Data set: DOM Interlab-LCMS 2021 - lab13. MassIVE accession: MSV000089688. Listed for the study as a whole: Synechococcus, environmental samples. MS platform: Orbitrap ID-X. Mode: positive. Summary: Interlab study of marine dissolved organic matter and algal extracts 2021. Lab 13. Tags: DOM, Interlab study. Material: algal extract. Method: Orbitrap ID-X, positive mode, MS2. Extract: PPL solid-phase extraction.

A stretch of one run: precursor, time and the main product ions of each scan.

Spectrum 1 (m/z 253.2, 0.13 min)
253.3  51 | 230.2  77 | 230.2  59
230.2  58 | 212.2  416 | 212.1  57
197.3  67 | 194.1  194 | 189.1  78
185.1  47 | 173.5  75 | 171.1  79
155.1  60 | 150.1  264 | 132.1  1000
127.1  41 | 126.1  139 | 114.1  129
95.2  67 | 81.2  76 | 67.1  46
57.1  63

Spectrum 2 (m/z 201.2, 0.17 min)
178.2  213 | 178.1  41 | 173.2  85
160.1  194 | 156.1  63 | 150.1  535
134.1  75 | 133.1  47 | 132.1  1000
116.1  185 | 114.1  77 | 73.0  57

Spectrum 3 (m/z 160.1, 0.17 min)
150.1  211 | 132.1  1000 | 116.1  249
114.1  397 | 91.0  148 | 73.0  200
71.0  47 | 60.1  82 | 57.0  231

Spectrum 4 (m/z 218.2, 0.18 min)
195.2  116 | 177.1  1000 | 149.1  74
136.1  122 | 133.1  113 | 115.1  572
105.1  45 | 97.1  173 | 56.0  138

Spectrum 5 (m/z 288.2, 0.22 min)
283.2  318 | 265.1  137 | 255.1  245
250.2  77 | 237.1  64 | 227.1  1000
209.1  213 | 181.1  62

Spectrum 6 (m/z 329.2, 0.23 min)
283.2  138 | 266.1  56 | 265.1  1000
255.1  91 | 247.1  219 | 237.1  327
227.1  217 | 219.1  58 | 209.1  611
191.1  136

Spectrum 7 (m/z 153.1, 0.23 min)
153.2  193 | 136.1  89 | 130.1  702
118.1  159 | 112.1  141 | 112.1  1000
109.6  366 | 107.2  100 | 107.1  108
107.1  183 | 100.6  260 | 98.1  343
97.1  146 | 97.1  88 | 93.2  101
91.0  77 | 89.1  170 | 89.0  835
85.6  101 | 79.1  77 | 71.0  209
71.0  957

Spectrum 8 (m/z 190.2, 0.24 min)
190.2  61 | 167.2  301 | 149.2  1000
149.1  519 | 134.1  55 | 131.1  182
121.1  138 | 108.1  57 | 91.0  90
73.0  49 | 65.1  51

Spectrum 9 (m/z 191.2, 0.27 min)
191.3  94 | 191.3  99 | 191.3  83
173.5  98 | 173.5  112 | 173.2  87
168.1  81 | 168.1  178 | 168.1  336
167.2  101 | 150.2  349 | 150.1  115
150.1  204 | 150.1  187 | 149.2  102
135.2  73 | 133.2  71 | 132.1  166
122.2  73 | 106.1  1000 | 91.0  73
91.0  107

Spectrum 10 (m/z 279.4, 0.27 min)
279.4  1000 | 219.3  519 | 173.5  32
149.2  170

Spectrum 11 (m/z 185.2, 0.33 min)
162.2  78 | 144.1  141 | 126.1  76
121.1  73 | 121.1  58 | 118.1  189
117.1  110 | 103.1  235 | 99.1  41
85.0  1000

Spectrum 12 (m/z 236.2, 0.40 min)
236.2  72 | 208.2  1000 | 195.3  79
195.2  178 | 190.2  77 | 177.1  238
173.5  40 | 167.2  443 | 149.1  151
133.1  73 | 115.1  293

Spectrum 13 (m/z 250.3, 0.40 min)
250.4  64 | 250.3  236 | 232.3  1000
227.2  48 | 209.2  75 | 204.3  353
203.3  44 | 186.2  44 | 186.2  135
186.1  64 | 182.3  41 | 177.2  67
173.5  112 | 168.1  239 | 168.1  50
130.1  41 | 124.1  308 | 105.1  241
85.0  45 | 82.0  43

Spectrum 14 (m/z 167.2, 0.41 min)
149.2  79 | 144.1  66 | 126.1  69
121.1  96 | 107.2  52 | 103.1  231
85.0  1000 | 75.1  65 | 57.1  105
57.0  85

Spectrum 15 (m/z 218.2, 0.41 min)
203.3  70 | 191.2  66 | 191.2  52
191.1  40 | 178.2  47 | 178.1  155
177.1  135 | 175.2  61 | 174.2  56
173.5  53 | 173.2  129 | 173.1  78
160.1  489 | 156.1  62 | 150.1  145
134.1  64 | 132.1  1000 | 116.1  404
115.1  92 | 56.0  70

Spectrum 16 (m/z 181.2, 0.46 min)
181.3  335 | 163.3  62 | 140.1  305
140.1  50 | 135.3  109 | 130.1  51
127.1  43 | 121.2  43 | 117.1  1000
112.1  270 | 107.2  62 | 99.1  277
93.2  51 | 58.0  237 | 55.0  50

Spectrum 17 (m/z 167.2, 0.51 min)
149.2  68 | 144.1  60 | 126.1  59
121.1  101 | 107.2  46 | 103.1  235
103.1  49 | 85.0  1000 | 75.1  53
57.1  116 | 57.0  93

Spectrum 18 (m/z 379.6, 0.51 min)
251.3  179 | 250.3  1000 | 233.3  127
232.3  816 | 204.3  51 | 173.5  55
105.1  41 | 71.2  70

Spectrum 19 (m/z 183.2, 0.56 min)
160.1  215 | 155.1  74 | 142.1  139
132.1  520 | 119.1  107 | 114.1  1000
91.0  103 | 73.0  191 | 57.0  142

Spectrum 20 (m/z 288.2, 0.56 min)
283.2  64 | 265.1  377 | 255.1  82
247.1  113 | 237.1  321 | 227.1  417
219.1  46 | 209.1  1000 | 191.1  173
181.1  71 | 173.0  41

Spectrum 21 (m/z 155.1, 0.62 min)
155.3  49 | 155.1  86 | 150.1  55
132.1  655 | 114.1  976 | 109.1  164
91.0  812 | 73.0  1000

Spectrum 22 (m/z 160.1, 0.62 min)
150.1  203 | 134.1  42 | 132.1  1000
116.1  254 | 114.1  413 | 91.0  139
73.0  216 | 71.0  55 | 60.1  90
57.0  217

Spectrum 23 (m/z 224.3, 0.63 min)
224.4  99 | 183.2  55 | 165.2  40
160.1  503 | 156.1  47 | 155.1  63
142.1  372 | 132.1  469 | 114.1  1000
93.2  61 | 91.0  52 | 73.0  104
57.0  65

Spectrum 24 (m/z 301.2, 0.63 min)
260.2  140 | 255.1  239 | 250.2  40
250.1  50 | 238.1  47 | 237.1  1000
232.1  103 | 227.1  238 | 219.1  94
209.1  584 | 196.2  89 | 191.1  97
174.0  42 | 173.5  66 | 173.1  80
155.1  41

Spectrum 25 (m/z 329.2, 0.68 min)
306.2  76 | 284.2  46 | 283.2  1000
265.1  355 | 255.1  370 | 250.2  60
237.1  84 | 227.1  806 | 209.1  154

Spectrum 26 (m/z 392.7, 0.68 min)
194.6  40 | 173.6  46 | 173.5  81
173.5  57 | 168.2  71 | 167.2  142
150.2  521 | 149.2  1000 | 72.2  48
71.2  145

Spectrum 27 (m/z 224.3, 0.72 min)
224.4  114 | 165.2  42 | 160.1  215
142.1  555 | 132.1  171 | 114.1  1000
98.1  89 | 93.2  73 | 73.0  50
57.0  92

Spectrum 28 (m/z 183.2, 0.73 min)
160.1  177 | 155.1  66 | 142.1  129
132.1  531 | 119.1  84 | 114.1  1000
91.0  91 | 73.0  209 | 57.0  127

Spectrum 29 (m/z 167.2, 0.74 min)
144.1  53 | 126.1  54 | 121.1  100
103.1  292 | 85.0  1000 | 57.0  70

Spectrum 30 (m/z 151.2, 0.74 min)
146.2  44 | 128.1  1000 | 123.2  56
118.2  101 | 114.1  265 | 110.1  45
110.1  181 | 105.2  51 | 105.1  552
100.1  699 | 98.6  105 | 95.2  42
89.6  57 | 89.1  112 | 87.1  457
87.1  322 | 82.1  201 | 81.2  58
79.1  44 | 78.1  206 | 69.1  142

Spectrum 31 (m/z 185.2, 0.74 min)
185.3  60 | 162.2  63 | 144.1  116
126.1  88 | 121.1  84 | 118.1  56
103.1  230 | 85.0  1000

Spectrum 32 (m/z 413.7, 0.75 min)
413.7  45 | 413.7  702 | 373.4  140
305.2  169 | 301.4  135 | 283.4  43
245.2  46 | 237.1  175 | 227.2  158
173.6  45 | 173.5  191 | 164.0  41
159.1  203 | 130.6  44 | 91.1  1000

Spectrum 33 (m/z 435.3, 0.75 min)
299.4  205 | 289.2  816 | 221.2  925
173.5  153 | 93.1  61 | 91.1  1000

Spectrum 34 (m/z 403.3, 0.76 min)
363.4  1000 | 335.2  81 | 267.3  40
227.2  143 | 221.2  66 | 159.1  100
91.1  344

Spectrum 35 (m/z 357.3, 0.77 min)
289.3  61 | 289.2  477 | 221.2  795
191.1  45 | 91.1  1000

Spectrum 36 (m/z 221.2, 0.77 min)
221.4  44 | 221.3  211 | 221.3  64
221.2  64 | 186.1  41 | 173.5  133
162.3  76 | 147.2  227 | 147.2  44
146.2  154 | 139.2  50 | 134.2  138
134.1  213 | 133.2  134 | 116.1  241
98.1  114 | 91.1  1000

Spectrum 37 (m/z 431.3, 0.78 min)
364.4  46 | 363.4  1000 | 227.2  219
159.1  150 | 91.1  179

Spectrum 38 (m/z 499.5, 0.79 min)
453.5  60 | 439.6  276 | 431.4  79
364.4  125 | 363.4  1000 | 227.2  56

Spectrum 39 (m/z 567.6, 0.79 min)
509.6  63 | 475.4  54 | 453.4  104
441.6  41 | 440.6  67 | 439.6  315
431.4  163 | 364.4  141 | 363.4  1000
277.4  89 | 227.2  82 | 91.1  60
81.0  44

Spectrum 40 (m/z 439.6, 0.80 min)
439.6  1000 | 357.4  8 | 278.4  13
277.4  188

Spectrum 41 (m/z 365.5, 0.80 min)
365.5  1000 | 365.4  173 | 308.1  3
273.3  12 | 245.3  3 | 242.3  3
203.3  70 | 201.0  4 | 199.1  3
185.2  10 | 180.8  3 | 171.8  3
146.9  3 | 146.9  5 | 146.8  3
91.1  4 | 83.0  7 | 81.0  23
77.9  3

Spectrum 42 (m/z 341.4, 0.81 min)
341.4  542 | 249.3  250 | 231.2  329
213.2  66 | 149.2  98 | 115.2  1000

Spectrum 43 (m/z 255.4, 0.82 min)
255.4  150 | 255.4  58 | 255.4  257
255.3  48 | 219.3  65 | 207.3  109
191.2  64 | 173.5  193 | 163.2  139
145.2  314 | 127.2  271 | 123.2  316
99.1  48 | 97.1  513 | 93.1  588
91.1  998 | 85.1  1000 | 75.1  376
73.1  385 | 69.1  67 | 61.1  987
57.1  569

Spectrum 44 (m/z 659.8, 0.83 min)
342.4  94 | 341.4  1000 | 319.4  238
265.3  44 | 249.3  85 | 231.2  111
173.5  70 | 115.2  304 | 93.1  151

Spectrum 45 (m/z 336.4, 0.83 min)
336.4  48 | 319.4  81 | 277.4  54
265.3  158 | 226.3  49 | 209.2  238
191.2  596 | 127.2  271 | 110.2  54
110.1  60 | 109.1  216 | 99.1  59
93.1  1000 | 85.1  90 | 81.1  74
75.1  538

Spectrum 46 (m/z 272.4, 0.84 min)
272.5  573 | 272.4  560 | 272.4  184
254.4  302 | 228.4  395 | 173.5  80
163.2  504 | 156.2  150 | 145.2  575
129.2  104 | 127.2  417 | 126.2  351
100.2  173 | 97.1  503 | 93.1  965
91.1  1000 | 85.1  882 | 75.1  506
73.1  225 | 72.2  95 | 61.1  565
57.1  509

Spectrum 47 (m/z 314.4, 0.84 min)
314.4  126 | 296.4  47 | 164.2  61
136.2  1000 | 97.1  417

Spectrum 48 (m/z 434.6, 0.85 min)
375.4  46 | 357.4  108 | 256.4  44
255.4  526 | 173.5  68 | 173.3  50
164.2  49 | 163.2  1000 | 145.2  762
127.2  409 | 103.1  58 | 99.1  57
97.1  378 | 93.1  866 | 91.1  649
85.1  682 | 75.1  294 | 73.1  94

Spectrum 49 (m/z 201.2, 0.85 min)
201.4  56 | 201.3  447 | 178.2  86
178.1  56 | 170.2  74 | 160.1  308
156.1  49 | 155.3  71 | 150.1  187
142.2  41 | 140.2  61 | 133.1  47
132.1  1000 | 116.1  409 | 114.1  121
70.1  43 | 57.0  48

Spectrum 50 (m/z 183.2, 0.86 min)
183.3  65 | 183.3  159 | 160.1  195
155.1  82 | 142.1  42 | 142.1  124
132.1  475 | 119.1  116 | 114.1  1000
91.0  104 | 73.0  204 | 57.0  137

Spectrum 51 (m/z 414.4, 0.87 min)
386.4  87 | 379.4  51 | 374.4  121
373.4  1000 | 355.3  65 | 337.3  103
313.3  134 | 299.2  161 | 281.2  97
273.3  53 | 271.2  47 | 263.2  158
233.2  173 | 231.2  144 | 207.2  120
199.2  236 | 173.5  89 | 165.1  155

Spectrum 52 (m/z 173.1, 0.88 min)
173.3  122 | 173.3  59 | 173.2  109
173.2  55 | 155.1  77 | 150.1  99
150.1  844 | 132.2  71 | 132.1  455
132.1  680 | 127.1  60 | 115.1  201
114.1  208 | 109.0  212 | 99.1  445
91.0  80 | 91.0  1000 | 86.2  291
86.1  54 | 73.0  142 | 67.1  61
56.0  179

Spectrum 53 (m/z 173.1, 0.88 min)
173.5  83 | 173.3  151 | 173.3  175
173.2  177 | 173.1  106 | 168.1  112
150.1  261 | 150.1  975 | 132.1  431
132.1  422 | 127.1  94 | 115.1  206
114.1  184 | 109.0  215 | 99.1  528
92.0  63 | 91.0  126 | 91.0  1000
86.2  296 | 86.1  69 | 73.0  159
56.0  143

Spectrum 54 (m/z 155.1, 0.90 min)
155.3  109 | 155.3  144 | 155.1  91
132.1  601 | 114.1  1000 | 109.1  193
91.0  809 | 73.1  74 | 73.0  838

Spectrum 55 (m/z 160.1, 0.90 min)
160.2  48 | 150.1  179 | 132.1  1000
116.1  202 | 114.1  430 | 101.2  52
91.0  148 | 73.0  189 | 71.0  49
60.1  90 | 57.0  215

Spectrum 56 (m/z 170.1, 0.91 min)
170.3  69 | 170.3  180 | 147.1  212
138.1  119 | 129.1  414 | 115.1  1000
97.1  73 | 56.0  317

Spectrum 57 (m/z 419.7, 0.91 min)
402.6  66 | 202.3  74 | 201.3  43
173.5  151 | 171.3  51 | 150.2  42
149.2  1000 | 127.3  54 | 85.2  340
84.8  42 | 72.2  46 | 71.2  546

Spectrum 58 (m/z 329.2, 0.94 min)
306.2  82 | 284.2  42 | 283.2  1000
265.1  379 | 255.1  400 | 250.2  69
237.1  98 | 227.1  868 | 209.1  144
99.1  73

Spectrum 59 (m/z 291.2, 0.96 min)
291.5  48 | 291.2  104 | 277.2  90
273.2  114 | 268.2  309 | 254.1  671
250.3  437 | 250.1  249 | 236.1  413
232.3  1000 | 227.1  158 | 207.1  46
204.3  214 | 192.1  322 | 189.1  52
188.1  132 | 174.0  294 | 173.5  163
164.0  321 | 146.0  72 | 105.1  239
82.6  43

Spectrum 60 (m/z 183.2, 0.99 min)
160.1  170 | 155.1  60 | 142.1  120
132.1  529 | 119.1  114 | 114.1  1000
91.0  111 | 73.0  209 | 57.0  137

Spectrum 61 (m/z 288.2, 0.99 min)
283.2  58 | 265.1  418 | 255.1  73
247.1  115 | 237.1  314 | 227.1  407
209.1  1000 | 191.1  180 | 181.1  67

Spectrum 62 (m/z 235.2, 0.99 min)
235.4  55 | 235.4  150 | 235.4  65
212.2  950 | 208.2  66 | 194.1  479
189.1  581 | 179.3  76 | 173.5  216
173.5  95 | 171.1  97 | 148.8  51
145.5  42 | 132.1  545 | 114.1  1000
106.4  65 | 91.0  72 | 90.0  41
89.7  43 | 81.2  48 | 73.0  162
67.7  49

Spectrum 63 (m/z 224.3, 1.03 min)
224.4  429 | 183.2  43 | 165.2  159
160.1  552 | 156.1  56 | 155.1  44
142.1  355 | 132.1  502 | 121.2  98
114.1  1000 | 93.2  246 | 91.1  47
91.0  57 | 79.1  70 | 73.0  102
58.1  59 | 57.0  73
